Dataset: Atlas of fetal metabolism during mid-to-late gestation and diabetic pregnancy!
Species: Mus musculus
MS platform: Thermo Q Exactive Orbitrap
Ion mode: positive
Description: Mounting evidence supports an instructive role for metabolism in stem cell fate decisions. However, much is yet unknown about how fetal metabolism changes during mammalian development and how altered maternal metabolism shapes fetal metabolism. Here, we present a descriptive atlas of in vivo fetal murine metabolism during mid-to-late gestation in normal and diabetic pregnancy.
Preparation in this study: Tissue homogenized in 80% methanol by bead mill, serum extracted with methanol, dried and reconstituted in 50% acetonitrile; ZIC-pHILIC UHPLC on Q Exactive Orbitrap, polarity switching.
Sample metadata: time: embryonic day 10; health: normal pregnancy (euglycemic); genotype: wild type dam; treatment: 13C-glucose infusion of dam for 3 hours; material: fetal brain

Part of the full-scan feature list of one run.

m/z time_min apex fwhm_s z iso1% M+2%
215.094 8.56 8.0e4 39 - - -
325.043 8.56 5.6e4 26 1 31 -
195.016 8.56 5.1e4 16 - - -
628.125 8.56 4.5e4 20 - - -
382.148 8.56 3.7e4 16 - - -
676.069 8.56 3.4e4 13 - - -
349.117 8.56 3.2e4 45 - - -
204.123 8.56 2.1e4 66 - - -
317.064 8.56 1.8e4 16 - - -
342.069 8.56 1.5e4 13 - - -
117.070 8.56 1.4e4 158 - - -
139.050 8.56 1.4e4 471 - - -
166.086 8.56 1.4e4 162 - - -
290.268 8.56 1.4e4 478 - - -
223.096 8.56 1.3e4 177 - - -
141.091 8.56 1.1e4 19 - - -
204.086 8.61 1.9e5 20 - - -
819.123 8.61 1.6e5 16 1 35 23
191.066 8.61 1.3e5 20 - - -
483.045 8.61 1.2e5 16 1 13 -
315.106 8.61 9.5e4 16 - - -
614.108 8.61 9.2e4 20 1 36 -
146.027 8.61 6.6e4 23 - - -
612.101 8.61 6.4e4 20 - - -
613.104 8.61 6.1e4 20 - - -
639.072 8.61 5.6e4 16 - - -
519.126 8.61 5.2e4 23 - - -
240.142 8.61 4.7e4 474 - - -
212.071 8.61 4.5e4 20 - - -
615.153 8.61 4.4e4 16 - - -
260.053 8.61 3.9e4 16 - - -
383.217 8.61 3.8e4 193 - - -
631.134 8.61 3.5e4 16 - - -
630.131 8.61 3.4e4 16 - - -
616.114 8.61 3.3e4 20 - - -
841.105 8.61 3.2e4 16 - - -
629.128 8.61 3.1e4 16 - - -
433.053 8.61 2.9e4 23 - - -
634.166 8.61 2.5e4 13 - - -
138.055 8.61 2.2e4 45 - - -
432.049 8.61 2.2e4 16 - - -
142.086 8.61 2.1e4 380 - - -
188.032 8.61 2.1e4 16 - - -
136.097 8.61 2.0e4 20 - - -
275.038 8.61 2.0e4 20 - - -
824.139 8.61 1.9e4 13 - - -
157.097 8.61 1.8e4 42 - - -
156.103 8.61 1.8e4 33 - - -
442.184 8.61 1.8e4 20 - - -
422.035 8.61 1.8e4 13 - - -
316.065 8.61 1.7e4 16 - - -
248.170 8.61 1.7e4 169 - - -
257.168 8.61 1.6e4 187 - - -
118.069 8.61 1.3e4 201 - - -
173.081 8.61 1.3e4 166 - - -
617.179 8.61 1.3e4 23 - - -
200.128 8.61 1.1e4 32 - - -
95.061 8.61 1.1e4 39 - - -
177.148 8.61 1.0e4 50 - - -
226.107 8.61 1.0e4 166 - - -
630.070 8.66 3.7e4 26 - - -
249.998 8.66 3.5e4 26 - - -
431.046 8.66 3.3e4 20 - - -
171.005 8.66 3.3e4 20 - - -
132.102 8.66 2.9e4 158 - - -
257.042 8.66 2.8e4 16 - - -
382.200 8.66 2.8e4 26 - - -
148.034 8.66 2.6e4 23 - - -
188.128 8.66 2.5e4 481 - - -
195.123 8.66 2.0e4 485 - - -
132.065 8.66 2.0e4 154 - - -
168.069 8.66 2.0e4 165 - - -
262.068 8.66 2.0e4 13 - - -
342.202 8.66 2.0e4 29 - - -
180.086 8.66 2.0e4 151 - - -
445.112 8.66 1.7e4 23 - - -
155.106 8.66 1.6e4 481 - - -
348.070 8.66 1.6e4 29 - - -
300.038 8.66 1.6e4 16 - - -
89.071 8.66 1.4e4 162 - - -
256.006 8.66 1.3e4 16 - - -
233.026 8.66 1.3e4 16 - - -
173.128 8.66 1.2e4 187 - - -
332.042 8.66 1.1e4 13 - - -
235.117 8.66 1.0e4 300 - - -
315.158 8.72 2.0e5 42 - - -
235.092 8.72 1.9e5 23 1 12 -
214.098 8.72 1.3e5 52 - - -
564.097 8.72 8.5e4 13 - - -
156.128 8.72 4.9e4 52 - - -
519.178 8.72 3.8e4 29 - - -
214.014 8.72 2.9e4 16 - - -
272.087 8.72 2.8e4 23 - - -
141.113 8.72 2.3e4 487 - - -
450.018 8.72 1.9e4 13 - - -
169.024 8.72 1.8e4 20 - - -
353.113 8.77 1.9e5 16 - - -
375.043 8.77 1.1e5 13 - - -
212.061 8.77 1.0e5 23 - - -
325.092 8.77 9.7e4 13 - - -
220.003 8.77 8.8e4 13 - - -
250.051 8.77 7.8e4 16 - - -
212.108 8.77 4.2e4 39 - - -
156.026 8.77 4.1e4 23 - - -
382.134 8.77 3.7e4 20 - - -
257.152 8.77 3.5e4 29 - - -
156.083 8.77 3.5e4 16 - - -
749.107 8.77 3.3e4 13 - - -
327.008 8.77 3.0e4 66 - - -
212.118 8.77 2.8e4 59 - - -
171.087 8.77 2.2e4 33 - - -
196.080 8.77 2.1e4 152 - - -
143.081 8.77 2.0e4 464 - - -
142.020 8.77 1.8e4 13 - - -
129.066 8.77 9.7e3 174 - - -
202.144 8.77 8.6e3 20 - - -
262.103 8.83 2.3e5 13 1 12 -
305.027 8.83 9.7e4 13 - - -
268.102 8.83 8.1e4 19 - - -
276.155 8.83 7.2e4 19 - - -
122.081 8.83 6.9e4 484 - - -
205.035 8.83 4.1e4 16 - - -
212.138 8.83 3.8e4 29 - - -
142.045 8.83 3.3e4 20 - - -
310.096 8.83 3.3e4 49 - - -
150.076 8.83 8.0e3 23 - - -
221.077 8.88 6.0e4 16 - - -
261.985 8.88 5.5e4 10 - - -
210.061 8.88 3.3e4 20 - - -
293.097 8.88 2.9e4 63 - - -
248.076 8.88 2.8e4 26 - - -
205.090 8.88 2.5e4 26 - - -
179.982 8.88 2.4e4 13 - - -
192.050 8.88 1.8e4 60 - - -
349.054 8.88 1.5e4 13 - - -
198.112 8.88 1.4e4 152 - - -
143.023 8.88 1.3e4 13 - - -
284.294 8.88 1.1e4 118 - - -
157.122 8.88 1.0e4 50 - - -
343.102 8.88 6.7e3 20 - - -
338.076 8.94 9.4e4 16 - - -
142.007 8.94 3.1e4 16 - - -
337.115 8.94 2.8e4 37 - - -
90.092 8.94 2.3e4 102 - - -
337.979 8.94 2.1e4 13 - - -
248.087 8.94 1.8e4 20 - - -
191.110 8.94 1.7e4 152 - - -
223.075 8.94 1.4e4 16 - - -
220.081 8.94 1.4e4 32 - - -
492.007 8.94 1.3e4 13 - - -
192.159 8.94 1.0e4 118 - - -
144.982 8.99 1.2e5 69 - - -
335.073 8.99 9.3e4 17 - - -
136.062 8.99 7.7e4 23 - - -
184.024 8.99 7.6e4 17 - - -
324.058 8.99 6.9e4 24 1 14 -
203.006 8.99 6.3e4 30 - - -
146.980 8.99 5.3e4 60 - - -
218.984 8.99 4.9e4 101 - - -
617.948 8.99 4.4e4 37 - - -
300.983 8.99 2.7e4 27 - - -
605.894 8.99 1.5e4 16 - - -
213.016 8.99 1.5e4 53 - - -
248.053 8.99 1.4e4 17 - - -
415.884 8.99 1.4e4 34 - - -
275.934 8.99 1.3e4 13 - - -
205.004 8.99 1.0e4 16 - - -
200.019 8.99 1.0e4 13 - - -
118.051 8.99 9.2e3 27 - - -
160.133 8.99 8.8e3 23 - - -
899.823 8.99 8.7e3 13 - - -
221.017 8.99 7.2e3 13 - - -
140.011 9.04 2.5e5 20 - - -
116.011 9.04 2.3e5 24 - - -
514.836 9.04 1.1e5 27 - - -
400.900 9.04 9.3e4 27 - - -
338.085 9.04 7.7e4 37 1 18 -
294.937 9.04 6.7e4 20 - - -
392.914 9.04 4.6e4 20 - - -
653.785 9.04 4.1e4 24 - - -
507.918 9.04 2.9e4 20 - - -
409.940 9.04 2.8e4 20 - - -
612.812 9.04 2.8e4 30 - - -
311.964 9.04 2.4e4 20 - - -
257.149 9.04 2.4e4 72 - - -
399.903 9.04 2.4e4 27 - - -
213.987 9.04 2.1e4 16 - - -
490.891 9.04 1.8e4 16 - - -
357.933 9.04 1.8e4 85 - - -
239.925 9.04 1.7e4 20 - - -
198.965 9.04 1.6e4 16 - - -
319.891 9.04 1.5e4 16 - - -
727.816 9.04 1.5e4 24 - - -
181.071 9.04 1.4e4 13 - - -
417.926 9.04 1.4e4 24 - - -
588.868 9.04 1.3e4 16 - - -
498.877 9.04 1.3e4 24 - - -
620.799 9.04 1.3e4 20 - - -
703.871 9.04 1.1e4 13 - - -
279.047 9.10 1.1e5 20 - - -
618.199 9.10 3.1e4 30 - - -
636.758 9.10 1.6e4 20 - - -
710.789 9.10 1.4e4 24 - - -
174.040 9.10 1.1e4 14 - - -
87.092 9.10 1.0e4 21 - - -
341.096 9.10 9.6e3 20 - - -
155.010 9.10 9.3e3 27 - - -
74.097 9.16 1.1e5 27 - - -
531.863 9.16 1.1e5 30 - - -
629.840 9.16 4.7e4 30 - - -
205.082 9.16 4.2e4 17 - - -
618.073 9.16 3.3e4 37 - - -
618.324 9.16 2.1e4 24 - - -
152.070 9.16 1.9e4 24 - - -
171.138 9.16 1.5e4 118 - - -
366.080 9.16 1.3e4 24 - - -
512.860 9.16 1.1e4 27 - - -
258.662 9.16 9.8e3 24 - - -
152.055 9.16 9.6e3 14 - - -
112.051 9.16 9.3e3 24 - - -
434.870 9.16 8.9e3 20 - - -
118.121 9.16 8.1e3 21 - - -
220.133 9.16 7.7e3 34 - - -
438.841 9.21 2.2e5 34 1 5 -
447.067 9.21 2.1e5 17 1 20 11
414.883 9.21 1.0e5 37 - - -
218.943 9.21 7.9e4 34 - - -
131.118 9.21 7.2e4 24 1 16 26
120.966 9.21 5.9e4 37 - - -
414.896 9.21 5.3e4 30 - - -
198.076 9.21 5.0e4 17 - - -
243.026 9.21 3.8e4 24 - - -
658.740 9.21 2.9e4 27 - - -
454.815 9.21 2.2e4 34 - - -
500.022 9.21 2.1e4 27 - - -
161.993 9.21 2.1e4 30 - - -
249.046 9.21 2.0e4 24 - - -
215.102 9.21 2.0e4 30 - - -
217.082 9.21 1.8e4 64 - - -
573.819 9.21 1.7e4 34 - - -
284.083 9.21 1.6e4 24 - - -
706.083 9.21 1.5e4 24 - - -
450.077 9.21 1.4e4 14 - - -
244.079 9.21 1.3e4 24 - - -
706.225 9.21 1.3e4 34 - - -
545.043 9.21 1.3e4 14 - - -
422.881 9.21 1.2e4 30 - - -
281.073 9.21 1.1e4 17 - - -
617.697 9.21 1.1e4 24 - - -
279.066 9.21 1.0e4 14 - - -
416.871 9.21 9.5e3 61 - - -
118.053 9.21 8.8e3 14 - - -
171.005 9.27 2.4e5 17 1 15 10
174.015 9.27 1.1e5 17 - - -
336.893 9.27 1.0e5 37 - - -
188.032 9.27 9.2e4 13 - - -
261.037 9.27 6.4e4 21 - - -
191.042 9.27 4.6e4 17 - - -
528.838 9.27 4.3e4 37 - - -
654.768 9.27 4.0e4 34 - - -
203.052 9.27 3.9e4 30 - - -
192.987 9.27 3.4e4 17 - - -
536.819 9.27 3.2e4 34 - - -
267.056 9.27 3.1e4 21 - - -
626.814 9.27 2.6e4 34 - - -
460.823 9.27 2.4e4 27 - - -
262.040 9.27 2.0e4 17 - - -
491.892 9.27 2.0e4 27 - - -
246.036 9.27 1.9e4 24 - - -
634.795 9.27 1.8e4 21 - - -
195.997 9.27 1.8e4 13 - - -
732.771 9.27 1.7e4 13 - - -
263.043 9.27 1.6e4 17 - - -
671.796 9.27 1.5e4 24 - - -
706.369 9.27 1.2e4 21 - - -
556.793 9.27 1.1e4 30 - - -
245.033 9.27 1.1e4 17 - - -
118.073 9.27 9.8e3 50 - - -
122.060 9.27 6.6e3 21 - - -
191.066 9.33 1.4e5 17 1 12 -
353.920 9.33 7.9e4 40 - - -
430.861 9.33 3.6e4 40 - - -
104.094 9.33 2.8e4 17 - - -
617.822 9.33 2.6e4 37 - - -
209.993 9.33 2.4e4 17 - - -
212.050 9.33 2.2e4 44 - - -
676.751 9.33 1.9e4 17 - - -
436.865 9.33 1.8e4 41 - - -
540.833 9.33 1.6e4 34 - - -
534.856 9.33 1.3e4 20 - - -
656.775 9.33 9.7e3 21 - - -
180.102 9.33 8.9e3 178 - - -
212.059 9.39 1.0e5 24 - - -
256.927 9.39 8.1e4 31 - - -
358.875 9.39 7.1e4 21 - - -
338.901 9.39 3.5e4 27 - - -
273.036 9.39 3.2e4 20 - - -
436.878 9.39 2.3e4 24 - - -
273.954 9.39 2.2e4 31 - - -
291.047 9.39 1.9e4 17 - - -
408.106 9.39 1.8e4 17 - - -
282.100 9.39 1.5e4 34 - - -
205.155 9.39 1.3e4 20 - - -
280.162 9.39 1.2e4 448 - - -
578.774 9.39 1.1e4 20 - - -
648.796 9.39 9.0e3 17 - - -
118.100 9.39 8.9e3 34 - - -
95.061 9.39 8.7e3 179 - - -
213.132 9.39 7.7e3 20 - - -
104.118 9.44 6.0e4 13 - - -
278.909 9.44 5.2e4 51 - - -
186.016 9.44 4.1e4 17 - - -
337.171 9.44 2.8e4 20 1 27 -
665.038 9.44 2.6e4 17 1 57 -
104.103 9.44 2.5e4 13 - - -
343.191 9.44 1.8e4 17 - - -
198.027 9.44 1.6e4 13 - - -
671.057 9.44 1.6e4 13 - - -
428.078 9.44 1.4e4 14 - - -
333.059 9.44 1.4e4 20 - - -
668.047 9.44 1.3e4 13 - - -
592.053 9.44 1.3e4 14 - - -
160.108 9.44 1.1e4 88 - - -
333.086 9.44 9.5e3 71 - - -
225.123 9.44 7.1e3 37 - - -
103.087 9.44 6.6e3 13 - - -
584.088 9.50 1.6e5 20 1 55 -
405.009 9.50 1.1e5 20 1 22 17
590.108 9.50 1.1e5 20 1 29 25
587.098 9.50 8.1e4 20 1 61 -
586.094 9.50 7.9e4 20 - - -
104.135 9.50 6.8e4 17 - - -
291.129 9.50 6.8e4 20 1 30 18
589.104 9.50 4.8e4 20 - - -
231.011 9.50 4.8e4 33 - - -
104.119 9.50 4.3e4 20 - - -
104.110 9.50 3.9e4 20 - - -
104.080 9.50 3.5e4 27 - - -
589.043 9.50 2.5e4 20 1 49 -
143.118 9.50 2.4e4 27 - - -
502.985 9.50 2.4e4 17 - - -
593.118 9.50 1.8e4 17 - - -
284.061 9.50 1.8e4 33 - - -
246.985 9.50 1.6e4 40 - - -
254.087 9.50 1.5e4 20 - - -
408.018 9.50 1.5e4 17 - - -
416.111 9.50 1.4e4 27 - - -
595.063 9.50 1.3e4 17 - - -
591.050 9.50 1.1e4 14 - - -
205.118 9.50 1.1e4 23 - - -
73.065 9.50 8.0e3 109 - - -
81.018 9.50 6.2e3 34 - - -
422.035 9.56 9.3e4 27 1 26 22
212.131 9.56 8.9e4 20 - - -
212.073 9.56 3.8e4 47 - - -
212.115 9.56 3.5e4 27 - - -
228.123 9.56 3.3e4 155 - - -
318.177 9.56 1.7e4 14 - - -
741.902 9.56 1.4e4 17 - - -
410.030 9.56 1.2e4 135 - - -
427.052 9.56 1.2e4 20 - - -
289.114 9.56 1.1e4 17 - - -
303.047 9.56 1.1e4 27 - - -
570.998 9.61 1.8e5 27 1 36 23
212.061 9.61 1.4e5 20 1 8 -
511.012 9.61 1.4e5 23 1 48 -
212.015 9.61 1.3e5 17 - - -
513.019 9.61 1.0e5 23 1 26 10
525.029 9.61 7.8e4 23 1 22 -
265.111 9.61 6.9e4 37 1 18 -
605.979 9.61 6.0e4 23 1 22 19
427.094 9.61 5.8e4 20 - - -
529.969 9.61 5.7e4 23 1 39 23
725.924 9.61 5.0e4 27 1 41 29
627.946 9.61 4.3e4 30 1 34 26
327.596 9.61 2.9e4 17 - - -
574.008 9.61 2.6e4 20 1 45 62
823.902 9.61 2.0e4 23 - - -
425.045 9.61 1.8e4 23 - - -
348.069 9.61 1.7e4 23 - - -
747.907 9.61 1.6e4 34 - - -
214.971 9.61 1.2e4 54 - - -
367.075 9.61 1.1e4 13 - - -
528.038 9.61 1.1e4 13 - - -
176.988 9.61 1.1e4 13 - - -
532.995 9.61 1.1e4 30 - - -
545.957 9.61 9.3e3 23 - - -
118.052 9.61 8.9e3 209 - - -
703.955 9.61 8.7e3 13 - - -
242.158 9.61 8.0e3 145 - - -
240.170 9.61 7.6e3 34 - - -
215.164 9.61 7.5e3 54 - - -
384.220 9.61 7.1e3 103 - - -
171.053 9.61 6.9e3 20 - - -
212.178 9.67 1.1e5 44 1 8 -
180.061 9.67 1.1e5 16 1 14 -
529.985 9.67 9.3e4 30 1 23 15
135.048 9.67 8.0e4 20 - - -
364.064 9.67 7.3e4 20 1 28 21
136.051 9.67 7.2e4 16 - - -
